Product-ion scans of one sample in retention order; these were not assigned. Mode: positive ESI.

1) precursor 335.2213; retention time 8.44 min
117.0738 90;
131.0474 97;
133.0643 97;
135.1234 98;
137.0572 127;
146.0752 96;
153.8789 97;
173.0924 94;
180.0914 90;
181.0456 106;
187.1474 133;
189.1803 109;
193.0741 96;
204.7918 104;
225.1582 117;
263.0139 100;
291.2443 92;
335.2184 999

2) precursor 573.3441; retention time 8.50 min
146.0578 194;
148.0725 235;
173.0856 77;
180.0980 70;
202.0840 999;
203.0888 139;
271.1838 75;
275.2109 108;
283.1785 119;
315.1700 987;
316.1733 177;
327.1674 442;
328.1726 131;
349.1953 76;
415.2755 72;
448.2506 111;
514.2337 72;
571.3528 77

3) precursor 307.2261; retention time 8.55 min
145.0620 272;
177.0921 323;
180.1018 290;
202.1023 345;
210.1225 416;
216.1173 999;
219.1234 232;
220.1014 239;
223.1234 558;
224.1240 226;
225.1169 246;
235.1271 257;
237.1236 441;
246.1276 902;
247.1255 241;
253.1320 222;
255.1324 308;
276.1371 886

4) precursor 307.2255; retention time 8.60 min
137.0600 159;
145.0652 159;
162.0927 162;
177.0886 178;
180.1006 257;
201.0850 161;
209.1082 234;
210.1114 253;
216.1147 492;
223.1202 327;
223.1257 352;
224.1298 296;
225.1226 269;
237.1238 263;
246.1273 999;
253.1363 240;
267.1314 171;
276.1376 960

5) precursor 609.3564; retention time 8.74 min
149.0934 36;
177.1245 33;
180.1019 34;
189.0955 52;
270.1208 35;
279.1429 47;
287.1600 59;
301.1523 43;
305.1727 39;
328.1501 49;
355.2245 45;
414.7840 34;
484.2702 999;
485.2739 315;
485.3524 42;
486.2784 75;
607.3843 42;
609.3574 194

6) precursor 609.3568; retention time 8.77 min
99.0425 59;
113.0630 83;
135.1196 75;
180.1025 87;
213.1239 85;
301.1561 152;
302.1664 61;
305.1868 77;
307.2253 67;
315.1559 89;
319.2208 76;
331.1872 64;
332.1887 62;
466.3110 64;
484.2723 999;
485.2750 314;
486.2774 95;
607.3928 101

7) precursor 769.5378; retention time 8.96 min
151.0736 141;
155.0694 128;
165.0898 341;
168.1015 128;
180.1009 107;
328.1594 169;
375.2447 192;
379.2799 135;
423.3237 202;
590.4195 999;
591.4271 393;
606.4078 135;
608.4340 530;
609.4327 236;
626.4430 269;
715.5122 248;
716.5117 128;
733.5273 116

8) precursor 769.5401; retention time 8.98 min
155.0686 189;
165.0928 245;
168.1009 172;
180.1017 170;
375.2547 200;
423.3262 172;
590.4221 999;
591.4237 657;
592.4311 187;
606.4186 189;
608.4340 520;
609.4315 368;
625.4225 155;
626.4462 155;
715.5129 293;
716.5007 256;
716.5441 203;
733.5067 246

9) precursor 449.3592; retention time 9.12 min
98.9726 122;
149.0957 325;
154.1011 158;
163.1076 319;
165.0943 100;
172.1110 999;
175.1097 117;
181.1158 501;
189.1263 261;
190.1276 135;
193.1147 134;
249.1466 129;
267.1624 191;
297.2275 139;
306.2323 615;
306.7324 194;
325.2083 151;
343.2153 88

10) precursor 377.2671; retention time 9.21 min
107.0844 99;
109.0537 87;
116.0669 82;
119.0236 89;
133.1039 125;
135.1180 123;
145.1053 91;
147.1177 158;
155.0719 172;
159.1178 208;
191.1375 119;
231.1745 93;
245.1894 96;
278.2564 157;
317.2451 96;
359.2610 98;
375.2526 201;
377.2671 999

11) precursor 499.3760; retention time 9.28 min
107.0872 223;
133.1056 101;
143.0751 112;
149.0905 124;
163.0769 119;
173.1366 130;
204.1432 159;
219.1375 141;
235.1358 201;
253.1889 118;
273.1739 120;
343.2166 252;
349.2130 110;
415.3210 236;
469.3690 186;
497.3043 126;
497.3600 119;
499.3728 999

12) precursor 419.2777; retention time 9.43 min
95.0870 213;
105.0679 224;
129.0691 177;
133.1010 251;
145.0979 175;
149.1372 204;
159.1168 235;
161.1344 200;
175.1467 252;
189.1656 192;
198.1385 170;
207.0760 192;
207.1379 170;
215.1845 195;
278.0775 190;
359.2531 267;
417.2566 208;
419.2794 999

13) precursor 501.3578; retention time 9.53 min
95.0811 61;
123.1202 92;
133.0986 61;
165.0878 61;
167.1167 62;
178.0835 83;
183.1429 87;
189.0869 56;
189.1642 70;
224.0985 58;
255.1209 62;
267.1688 61;
345.2210 56;
469.3642 61;
481.3006 56;
482.3172 55;
499.3758 398;
501.3575 999

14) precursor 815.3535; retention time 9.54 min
130.0525 105;
155.0697 214;
180.1025 143;
184.0688 151;
203.0204 92;
203.0459 106;
205.1075 127;
233.1422 124;
381.1763 93;
419.2823 372;
532.3204 94;
533.2582 999;
534.2602 258;
535.2761 213;
705.3005 217;
723.3101 220;
724.3091 256;
815.3569 779

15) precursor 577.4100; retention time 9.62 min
120.0896 81;
123.0826 127;
133.0695 77;
159.1191 96;
185.1262 101;
249.1803 84;
253.2095 86;
257.1837 100;
275.1836 77;
281.2112 235;
293.2088 618;
294.2158 181;
295.2248 77;
309.2402 105;
317.2059 82;
348.2903 116;
575.3929 320;
577.4091 999

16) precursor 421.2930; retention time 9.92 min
105.0697 256;
109.0966 279;
121.1006 177;
137.1022 184;
145.1000 190;
149.1303 233;
165.0839 174;
213.1576 231;
253.1981 229;
275.1538 324;
321.1457 256;
354.2507 179;
359.1348 184;
361.2669 614;
362.2845 181;
401.3461 188;
419.2738 208;
421.2913 999

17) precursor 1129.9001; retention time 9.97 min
323.2732 43;
341.2847 126;
359.2964 999;
360.2985 190

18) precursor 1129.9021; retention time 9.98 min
149.1323 33;
195.1376 35;
223.1683 30;
249.1841 31;
323.2738 39;
341.2847 110;
342.2875 35;
359.2964 999;
360.2988 210;
361.3010 36

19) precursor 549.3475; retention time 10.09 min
180.1020 162;
229.1701 58;
257.1653 999;
258.1684 162

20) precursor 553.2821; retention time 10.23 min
121.1091 21;
410.2386 17;
435.2232 18;
453.2628 39;
465.2320 52;
481.2637 25;
491.2344 16;
507.2880 20;
509.2551 66;
510.2614 42;
524.2435 21;
525.2871 49;
526.2933 40;
535.2778 43;
536.2791 22;
551.2614 27;
551.3594 68;
553.2811 999

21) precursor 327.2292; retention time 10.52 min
91.0534 44;
95.0851 113;
105.0729 74;
109.1007 68;
121.1018 72;
135.1166 107;
137.1337 38;
149.1730 39;
182.0759 41;
182.1188 41;
195.1113 41;
236.2243 39;
248.2498 70;
248.3020 42;
249.1704 40;
271.2908 44;
287.1581 45;
327.2290 999

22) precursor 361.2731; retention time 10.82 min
95.0869 120;
98.9762 160;
105.0736 94;
109.1007 136;
124.1213 94;
141.1255 136;
159.1028 117;
165.1172 98;
168.0275 120;
183.1133 126;
190.1308 106;
199.1110 106;
263.2310 134;
311.1672 106;
337.2010 106;
355.2167 130;
359.2525 191;
361.2727 999

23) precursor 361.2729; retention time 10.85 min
93.0700 37;
98.9726 80;
107.1110 44;
109.1024 38;
110.1090 41;
135.1192 41;
141.1233 66;
142.1360 38;
158.9970 38;
177.1236 52;
186.1377 40;
189.1164 39;
190.1277 72;
192.1187 37;
195.1724 40;
198.1294 94;
355.2064 60;
361.2715 999

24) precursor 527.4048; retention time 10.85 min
98.9749 141;
109.1000 58;
149.0943 53;
168.1172 73;
189.1227 741;
198.1265 999;
207.1351 128;
321.2866 50;
335.2274 65;
336.2277 49;
357.2390 70;
357.2640 75;
358.2625 830;
358.7649 313;
359.2243 58;
359.2619 248;
359.7727 109;
377.2372 148

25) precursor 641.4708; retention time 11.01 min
95.0828 114;
139.1132 70;
141.1293 77;
173.1597 69;
175.1500 70;
201.1492 81;
291.2295 133;
299.2575 140;
301.1431 74;
321.2378 201;
328.2279 80;
341.2174 81;
343.2217 999;
343.2762 109;
344.2242 259;
345.1967 84;
345.2382 79;
356.1644 74

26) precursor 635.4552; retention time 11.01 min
147.1166 33;
261.1848 35;
321.2393 999;
322.2433 250;
323.2479 36;
327.2371 30;
335.2528 162;
336.2626 52;
337.2068 92;
338.2108 61;
339.2080 45;
341.2095 43;
355.2148 187;
357.2390 35;
361.2662 42;
373.2283 69;
633.4178 65;
633.4875 45

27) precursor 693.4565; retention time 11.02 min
217.0449 300;
321.2377 999;
322.2418 406;
337.1736 303;
353.2664 896;
357.1724 349;
361.2673 670;
370.1849 360;
371.1891 665;
372.1948 334;
373.1910 357;
375.1916 354;
388.1864 419;
391.2515 403;
392.2509 424;
393.2381 319;
399.2509 298;
635.4424 429

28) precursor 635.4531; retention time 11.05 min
191.1068 39;
219.1458 39;
321.2397 999;
321.2989 37;
322.2429 237;
323.2440 40;
335.1306 41;
335.2551 132;
336.2613 50;
337.2078 145;
340.2489 44;
355.2066 82;
356.2205 37;
360.0721 38;
373.2242 65;
412.3122 40;
633.4297 81;
635.4464 43

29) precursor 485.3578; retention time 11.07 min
119.0884 199;
121.0975 316;
145.1079 262;
148.0777 184;
149.1359 186;
173.0131 199;
175.1059 184;
195.0780 194;
195.1168 206;
227.1569 212;
321.2745 324;
322.2757 352;
360.1507 184;
377.2249 219;
412.6598 189;
430.3458 184;
483.3655 247;
485.3596 999

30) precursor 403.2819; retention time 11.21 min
117.9631 91;
120.0970 80;
139.1295 87;
145.1044 107;
150.0700 82;
151.0749 999;
152.0766 238;
173.0973 79;
177.0912 113;
184.9922 79;
185.1301 109;
191.1106 218;
203.1765 121;
205.1225 88;
277.0173 81;
285.1711 117;
319.6988 83;
403.2797 182

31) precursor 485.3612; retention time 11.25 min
93.0701 66;
107.0997 70;
121.0751 80;
121.0967 74;
161.8750 66;
187.1454 69;
208.1024 70;
217.1997 76;
243.2169 76;
296.1248 74;
321.2774 94;
344.9701 68;
411.3395 66;
431.3367 76;
482.3707 72;
483.2990 76;
483.3512 151;
485.3613 999

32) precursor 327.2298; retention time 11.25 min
111.0859 100;
137.1333 108;
161.0566 110;
162.0926 108;
180.0968 107;
195.0727 112;
197.1382 122;
199.1191 113;
205.1497 110;
208.0497 100;
209.1205 108;
216.8805 112;
235.0621 102;
245.9400 108;
270.1203 131;
303.1681 104;
325.2048 227;
327.2275 999

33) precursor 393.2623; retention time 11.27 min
97.0603 63;
105.0739 63;
119.0877 68;
121.1013 84;
127.0794 68;
149.1376 69;
155.0678 137;
159.1325 68;
178.1705 66;
182.0412 69;
207.0301 72;
245.0440 72;
285.1724 94;
303.1828 119;
332.2307 81;
333.2415 128;
337.2093 72;
393.2602 999

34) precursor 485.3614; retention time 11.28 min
105.0678 95;
109.1034 86;
114.0917 90;
119.0870 84;
123.1141 92;
154.0756 91;
165.0516 101;
195.1143 86;
226.1397 92;
233.1702 90;
241.1933 86;
321.2115 88;
355.2611 108;
362.1807 85;
370.6887 85;
374.1833 90;
483.3517 143;
485.3622 999

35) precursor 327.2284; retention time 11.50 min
86.9032 185;
101.9615 144;
117.0711 160;
119.0830 162;
124.0877 151;
156.1451 162;
166.1027 165;
199.0403 192;
199.0656 158;
208.1068 160;
209.1059 155;
223.0890 146;
226.1634 148;
230.8720 144;
252.1128 195;
285.2802 144;
312.1243 162;
327.2286 999

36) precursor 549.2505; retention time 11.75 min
379.2848 8;
448.2277 11;
461.2403 13;
462.2374 16;
477.2123 15;
477.2580 20;
478.2605 15;
490.2379 29;
491.2376 13;
492.2249 9;
493.2516 14;
506.2298 16;
507.2226 12;
521.2563 89;
522.2645 51;
523.2703 38;
524.2762 11;
549.2505 999

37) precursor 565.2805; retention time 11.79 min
122.1115 60;
125.0994 49;
151.1042 50;
180.1031 57;
221.1216 50;
229.0720 58;
277.1798 55;
293.1930 54;
304.0990 51;
329.9116 57;
349.6775 59;
472.1754 49;
507.2432 72;
507.8457 53;
533.2572 135;
534.2635 86;
563.4101 81;
565.2800 999

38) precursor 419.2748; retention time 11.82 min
133.1045 104;
136.0909 65;
137.0970 151;
138.1064 59;
142.9937 62;
149.1304 66;
150.0965 100;
161.1265 101;
163.0675 78;
165.0897 999;
165.1369 64;
166.0924 219;
174.9948 65;
183.0583 62;
213.1175 57;
373.2633 61;
417.2554 78;
419.2691 103

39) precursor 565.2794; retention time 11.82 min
106.8680 103;
115.0535 106;
126.1238 123;
164.9998 117;
174.9896 139;
185.1350 137;
202.1363 113;
279.1479 102;
287.1537 111;
471.4966 105;
506.2487 117;
535.2574 142;
545.3738 165;
547.3312 128;
563.2023 105;
563.2422 133;
563.3459 159;
565.2840 999

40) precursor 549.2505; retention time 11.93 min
146.1106 55;
319.2302 62;
423.2532 98;
462.2473 59;
463.2134 92;
463.2574 70;
477.2242 58;
489.2143 61;
490.2312 60;
495.2683 74;
495.3861 57;
520.2104 60;
521.2502 101;
522.2546 87;
523.2680 161;
524.2772 75;
547.2377 59;
549.2495 999

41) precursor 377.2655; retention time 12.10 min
95.0573 122;
105.0349 101;
111.0466 116;
113.0570 184;
137.9921 102;
140.9904 127;
144.9903 156;
157.0184 208;
174.9914 156;
185.0100 132;
189.0089 112;
201.1684 104;
215.1472 105;
219.0336 107;
245.0888 139;
252.0774 108;
319.1901 101;
377.2647 999

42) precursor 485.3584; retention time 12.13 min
106.0763 29;
135.1164 28;
150.9745 25;
169.1181 27;
180.1012 24;
183.0287 28;
193.0476 24;
196.0821 25;
205.9296 25;
211.1567 28;
243.0576 24;
271.3160 30;
314.1598 24;
362.3115 26;
376.0566 29;
378.3381 26;
483.3445 67;
485.3591 999

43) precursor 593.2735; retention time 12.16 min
96.9465 52;
180.1027 50;
181.0793 42;
184.0686 50;
297.1270 43;
327.2452 43;
337.2702 38;
345.1830 63;
348.2592 39;
404.1833 40;
415.1990 42;
463.2667 52;
489.2627 48;
491.2536 41;
533.2510 103;
534.2581 150;
591.4359 43;
593.2724 999

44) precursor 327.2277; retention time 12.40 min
109.0924 178;
123.1244 130;
124.1159 111;
133.0943 116;
135.1139 116;
137.0989 100;
141.1299 106;
147.1134 102;
161.1288 103;
221.0972 109;
235.2466 135;
235.9208 102;
245.2282 122;
258.2844 111;
263.0501 100;
283.8833 100;
325.2078 152;
327.2253 999

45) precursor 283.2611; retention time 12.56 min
93.0794 420;
97.0659 595;
97.1008 430;
109.1000 962;
114.9555 409;
121.1009 595;
123.1159 648;
135.1161 569;
149.1305 999;
164.1483 617;
186.9789 393;
192.8702 946;
202.8684 537;
207.8826 404;
210.8810 484;
215.8909 462;
220.8803 776;
233.8944 600

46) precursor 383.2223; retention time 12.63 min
97.1005 96;
121.0999 100;
144.9889 136;
154.0305 84;
155.0105 83;
169.0365 176;
174.9912 102;
179.0039 83;
186.9858 107;
191.0009 117;
199.0070 96;
201.0213 91;
215.0333 111;
269.2997 82;
303.2906 91;
321.3124 149;
338.3425 250;
383.2191 999

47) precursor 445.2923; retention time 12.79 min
66.9767 129;
145.0959 159;
149.0928 89;
151.0115 143;
156.1226 99;
160.9907 111;
162.9005 89;
165.0861 99;
184.0752 94;
187.1393 89;
218.0672 91;
224.9035 92;
299.1557 102;
303.2621 106;
315.2080 111;
385.2765 177;
386.2783 127;
445.2931 999

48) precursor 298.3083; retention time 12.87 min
100.0813 78;
102.0915 110;
111.1137 76;
114.0953 81;
116.1072 107;
117.9584 111;
132.9924 82;
135.1175 77;
145.1004 82;
161.1305 94;
166.0537 76;
167.1479 89;
210.8859 84;
230.1894 90;
253.1327 85;
257.2547 140;
283.2548 84;
298.3086 999

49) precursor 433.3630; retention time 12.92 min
50.9214 94;
110.1041 107;
122.0764 90;
123.1197 94;
127.0859 93;
145.0934 93;
151.0756 999;
152.0790 219;
155.0812 100;
163.1050 116;
177.0928 144;
189.0014 136;
191.1067 133;
207.2529 107;
230.1987 113;
339.9775 103;
386.3488 116;
431.2944 91

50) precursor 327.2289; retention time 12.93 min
109.0989 112;
115.9659 219;
131.0898 102;
135.1120 109;
148.0881 105;
149.0199 105;
186.1428 101;
192.8697 160;
210.8900 105;
228.8884 123;
228.9275 102;
230.8647 171;
236.8965 109;
238.8752 174;
249.1637 105;
261.8868 127;
325.2150 177;
327.2291 999

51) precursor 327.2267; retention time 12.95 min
117.9584 184;
148.1231 141;
165.1163 236;
177.8461 145;
191.1768 139;
194.8691 139;
197.0060 135;
212.8845 298;
215.8842 171;
232.8730 157;
233.8976 226;
236.8532 151;
238.1643 143;
238.8791 261;
261.8897 161;
283.2744 153;
325.2067 169;
327.2253 999

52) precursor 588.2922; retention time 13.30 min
273.1559 43;
288.1447 255;
289.1491 85;
299.1386 203;
300.1417 83;
301.1530 999;
302.1555 250;
303.1582 34

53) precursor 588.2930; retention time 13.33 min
273.1255 54;
273.1580 61;
288.1451 286;
289.1491 55;
290.1552 34;
299.1369 141;
301.1535 999;
302.1566 241;
303.1586 38;
586.3039 31;
588.2902 51

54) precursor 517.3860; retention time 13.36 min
94.0618 70;
160.0737 71;
181.9468 69;
186.1129 77;
209.0824 71;
238.1003 70;
247.0470 71;
299.8535 75;
348.2995 97;
356.3322 90;
370.3490 70;
371.9093 69;
405.1746 90;
406.2316 74;
466.1645 69;
483.4326 72;
515.4019 146;
517.3850 999

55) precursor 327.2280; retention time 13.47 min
109.1051 127;
115.9658 76;
118.9602 108;
125.0725 68;
126.9647 72;
186.1833 70;
196.1200 77;
210.8772 73;
215.8970 88;
233.1512 71;
243.1291 81;
256.2576 110;
261.8818 97;
284.2969 150;
286.2837 71;
287.2666 76;
325.2144 107;
327.2249 999

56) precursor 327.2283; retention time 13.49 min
136.1165 74;
144.1370 74;
158.9590 87;
173.0938 74;
187.1936 107;
192.8758 90;
208.2209 73;
215.8893 103;
217.8802 93;
219.8846 73;
220.8613 81;
238.8756 113;
284.2992 126;
285.2978 136;
288.7170 80;
325.2096 105;
325.3270 125;
327.2297 999

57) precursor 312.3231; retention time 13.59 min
61.9799 114;
77.8883 95;
93.0714 125;
107.0877 90;
121.0764 94;
130.1202 119;
136.1369 95;
149.1406 119;
152.0310 109;
159.0788 97;
189.9553 95;
191.1352 95;
204.0706 95;
226.0664 92;
256.0739 108;
270.1507 95;
310.3037 101;
312.3254 999

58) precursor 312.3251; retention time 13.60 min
115.1046 104;
117.0449 115;
144.8681 89;
152.0437 89;
167.8410 101;
176.9963 106;
195.0857 104;
201.1286 95;
211.1047 98;
227.9267 90;
237.0828 103;
243.0703 93;
256.0642 95;
256.0884 133;
260.0384 100;
265.0466 95;
271.2636 100;
312.3235 999

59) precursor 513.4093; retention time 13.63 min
137.0762 24;
151.0946 26;
170.0764 22;
201.1856 24;
207.2101 23;
225.9809 22;
243.2318 22;
256.2607 38;
283.2618 38;
322.2343 22;
324.2141 25;
335.8085 24;
383.8961 27;
457.4512 24;
501.3939 24;
511.2697 25;
511.3554 29;
513.4118 999

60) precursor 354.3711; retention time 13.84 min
102.0885 32;
111.0800 39;
162.1574 35;
172.1690 36;
214.2148 32;
217.0461 36;
229.1917 33;
236.1989 37;
248.0817 38;
253.2365 32;
264.0894 32;
275.8992 38;
284.1079 36;
284.2920 249;
285.3000 75;
312.3177 40;
352.3523 32;
354.3688 999

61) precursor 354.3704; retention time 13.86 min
124.9945 57;
125.0589 63;
127.0809 57;
133.0998 57;
144.1356 75;
184.1652 72;
190.9044 57;
195.0716 63;
200.2021 64;
201.1933 60;
225.9652 58;
255.0427 59;
271.1259 59;
284.2926 384;
285.3046 109;
286.3010 60;
352.3578 63;
354.3711 999

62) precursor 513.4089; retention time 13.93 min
76.0175 95;
105.0693 100;
138.0572 105;
143.1528 103;
181.1643 91;
181.9490 103;
190.8996 215;
217.0753 91;
232.1108 91;
283.2674 103;
290.8312 96;
300.7380 107;
321.1526 95;
347.1496 103;
451.1747 100;
465.4383 102;
473.1375 102;
513.4108 999

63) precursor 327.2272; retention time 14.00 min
76.8881 153;
87.0306 118;
111.1196 147;
115.9590 191;
147.0772 112;
157.1100 122;
202.0681 114;
215.8905 155;
219.9016 114;
233.8956 251;
234.8990 139;
238.8823 158;
246.8775 114;
251.9220 143;
253.9165 120;
261.8994 155;
325.3311 131;
327.2265 999

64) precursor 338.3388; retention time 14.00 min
73.0385 95;
100.1148 91;
107.0834 94;
114.0576 91;
123.1138 86;
151.0035 104;
151.0206 83;
156.1293 85;
184.8886 104;
215.0095 82;
235.1672 91;
238.0443 82;
273.2507 82;
296.1627 98;
305.2219 92;
323.1575 79;
336.3171 80;
338.3383 999

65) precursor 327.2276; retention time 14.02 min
98.9628 163;
115.9657 86;
117.9822 70;
124.0939 76;
133.9774 65;
159.1118 69;
192.8740 71;
202.8682 74;
209.0965 96;
230.8621 113;
233.8994 82;
238.8760 67;
256.8852 67;
314.7308 73;
325.2012 145;
325.2087 82;
325.2209 184;
327.2291 999

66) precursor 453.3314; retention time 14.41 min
107.9512 74;
149.0263 83;
161.0156 85;
181.0916 69;
184.9846 71;
187.0337 999;
188.0387 85;
189.0357 122;
198.0585 87;
205.0398 64;
241.1607 64;
284.8074 83;
292.1337 66;
294.9297 77;
321.2308 75;
383.2941 64;
440.1669 74;
450.2072 71

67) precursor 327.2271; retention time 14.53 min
98.0984 139;
139.9884 139;
156.0896 145;
159.0890 157;
185.8711 242;
192.8732 141;
210.8771 157;
215.8895 225;
230.8608 194;
231.8934 143;
233.8952 472;
240.8729 176;
245.8864 205;
251.9159 141;
256.2789 155;
261.8876 192;
325.2107 265;
327.2257 999

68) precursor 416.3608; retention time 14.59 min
83.9466 57;
123.9782 53;
138.0660 63;
146.9008 54;
149.1305 64;
150.0665 327;
151.0030 65;
151.0740 999;
152.0804 273;
159.1110 60;
163.0777 74;
164.0809 123;
177.1303 56;
191.1033 248;
325.2093 54;
347.1890 63;
369.3353 57;
416.3612 201

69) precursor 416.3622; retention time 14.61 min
75.9187 52;
107.0487 66;
111.0422 50;
123.0749 79;
135.1208 51;
136.0791 53;
148.0915 52;
150.0659 335;
151.0743 999;
152.0818 242;
158.9661 53;
177.0858 114;
191.1040 202;
205.1238 85;
220.1376 50;
299.3538 55;
414.3279 95;
416.3621 231

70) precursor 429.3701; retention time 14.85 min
136.0928 114;
139.0773 110;
163.1117 214;
164.0331 109;
164.0821 354;
165.0896 999;
166.0957 230;
174.9917 114;
177.0930 166;
183.1196 135;
205.1206 205;
206.1287 110;
219.1365 214;
221.0378 122;
293.2222 109;
385.2778 117;
427.2931 207;
427.3663 119

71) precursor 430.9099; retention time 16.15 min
90.9702 88;
97.1047 88;
124.0981 107;
148.0164 104;
156.9898 133;
158.9626 999;
163.9746 97;
192.0873 88;
210.1897 99;
214.2465 83;
226.9479 527;
294.9403 118;
307.2114 112;
307.7064 83;
328.2370 91;
365.2261 94;
429.2368 96;
429.3036 161

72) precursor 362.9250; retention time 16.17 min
90.9752 89;
143.1518 106;
157.1393 100;
158.9636 999;
170.0237 131;
191.1353 107;
201.0944 96;
219.1476 100;
226.9513 555;
231.1123 102;
241.1179 118;
261.2219 109;
268.3003 113;
289.2771 142;
317.1928 122;
360.9574 91;
361.1451 116;
361.3352 113

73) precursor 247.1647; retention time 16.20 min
107.0596 83;
124.0864 999;
125.0878 78;
148.0858 364;
165.1125 216;
189.1111 49;
206.1387 36

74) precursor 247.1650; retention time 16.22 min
107.0605 90;
124.0863 999;
125.0873 87;
148.0859 370;
149.0880 31;
165.1122 150;
189.1118 43

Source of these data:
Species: Homo sapiens
Instrument: maXis
Study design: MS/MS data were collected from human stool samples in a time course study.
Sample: method: maXis instrument, MS/MS; material: stool
Study: Human Stool Study from Human Stool
